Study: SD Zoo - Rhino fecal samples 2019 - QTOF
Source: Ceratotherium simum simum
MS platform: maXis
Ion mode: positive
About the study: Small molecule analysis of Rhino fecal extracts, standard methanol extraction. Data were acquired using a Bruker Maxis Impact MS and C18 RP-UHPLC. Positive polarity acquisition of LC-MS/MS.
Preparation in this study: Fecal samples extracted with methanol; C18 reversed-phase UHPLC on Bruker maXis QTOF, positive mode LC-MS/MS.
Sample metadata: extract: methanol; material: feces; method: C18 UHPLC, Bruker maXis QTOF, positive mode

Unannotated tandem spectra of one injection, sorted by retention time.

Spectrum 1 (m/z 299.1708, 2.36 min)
strong (>30%): [299.1718]
medium (10-30%): [164.0813, 110.0957]
weak (<10%): [284.1834, 281.1578, 183.0987, 171.1113, 154.0948, 123.0803, 111.0933]

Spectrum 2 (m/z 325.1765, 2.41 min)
strong (>30%): [325.1771, 207.1134]
weak (<10%): [323.1565, 262.1538, 225.1285, 208.1145, 189.1013, 175.0452, 162.0909, 107.0568, 101.0586, 82.0667]

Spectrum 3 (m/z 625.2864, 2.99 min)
strong (>30%): [622.0282]
medium (10-30%): [623.0316, 540.0052, 287.1393]
weak (<10%): [558.0186, 477.9886, 393.9722, 182.0809, 148.0760, 140.0713]

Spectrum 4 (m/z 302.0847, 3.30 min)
strong (>30%): [302.0845, 211.0288, 210.0219]
medium (10-30%): [216.1205, 211.0786, 202.1069, 166.0313, 123.1169, 123.0436, 102.0912]
weak (<10%): [254.0907, 243.0215, 242.1375, 226.1204, 212.0288, 201.1292, 187.0123, 176.1413, 171.0829, 167.0408, 163.0848, 161.0605, 159.0634, 153.0599, 146.0621, 145.1026, 145.0531, 128.1078, 119.0494, 109.0625, 99.0421, 95.0475, 91.0538, 84.0806, 81.0700, 79.0548]

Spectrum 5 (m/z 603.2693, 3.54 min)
strong (>30%): [415.1641, 263.0809, 245.0706]
medium (10-30%): [416.1681, 227.0594]
weak (<10%): [433.1764, 417.1679, 281.0914, 264.0846]

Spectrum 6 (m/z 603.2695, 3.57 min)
strong (>30%): [415.1646, 263.0811, 245.0701]
medium (10-30%): [416.1687, 227.0597]
weak (<10%): [433.1754, 264.0868, 246.0742]

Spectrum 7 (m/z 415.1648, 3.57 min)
strong (>30%): [263.0814, 245.0690, 227.0605]
medium (10-30%): [246.0728, 209.0500]
weak (<10%): [415.1705, 281.0880, 264.0879, 228.0654, 189.0451, 188.0645, 153.0249]

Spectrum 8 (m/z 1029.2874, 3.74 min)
strong (>30%): [700.1777, 699.1753, 388.0782, 387.0756, 369.0673]
medium (10-30%): [370.0666]
weak (<10%): [701.1764, 391.0742]

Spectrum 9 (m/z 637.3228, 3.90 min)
strong (>30%): [637.3246, 344.1738, 343.1661]
medium (10-30%): [512.2394, 469.2568, 345.1775, 305.1504, 303.1340, 287.1407]
weak (<10%): [470.2643, 379.1281, 369.2276, 367.2113, 333.0623, 257.1308]

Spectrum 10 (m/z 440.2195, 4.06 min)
strong (>30%): [315.1345]
medium (10-30%): [437.2540, 426.2858, 420.2724, 383.1848, 316.1412, 302.1932, 297.1219, 291.1982, 284.1845, 271.0666, 255.1143, 188.1294, 101.0601]
weak (<10%): [438.2840, 438.2469, 406.2269, 317.1417, 317.1068, 311.1057, 270.1351, 259.0812, 233.1351, 228.1600, 212.1680, 164.0731, 163.1118, 152.0704, 149.0966, 145.1023, 143.0892, 142.0858, 130.0876, 121.0656, 84.0802, 81.0722]

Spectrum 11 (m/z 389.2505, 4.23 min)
strong (>30%): [389.2515]
weak (<10%): [352.2479, 290.2158, 245.0992, 171.1223, 160.1113, 147.1152, 107.0859]

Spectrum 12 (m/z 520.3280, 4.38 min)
strong (>30%): [520.3281]
weak (<10%): [518.3143, 518.2683, 518.2277, 517.3167, 501.3171, 487.1493, 439.1855, 420.2701, 402.2583, 384.2514, 356.2631, 350.1025, 297.0752, 293.1383, 291.1098, 281.1652, 279.0858, 257.1308, 234.1113, 230.1581, 227.1073, 225.1188, 175.0767, 156.0761, 135.1168, 133.0836, 123.0430, 109.0653, 97.0652]
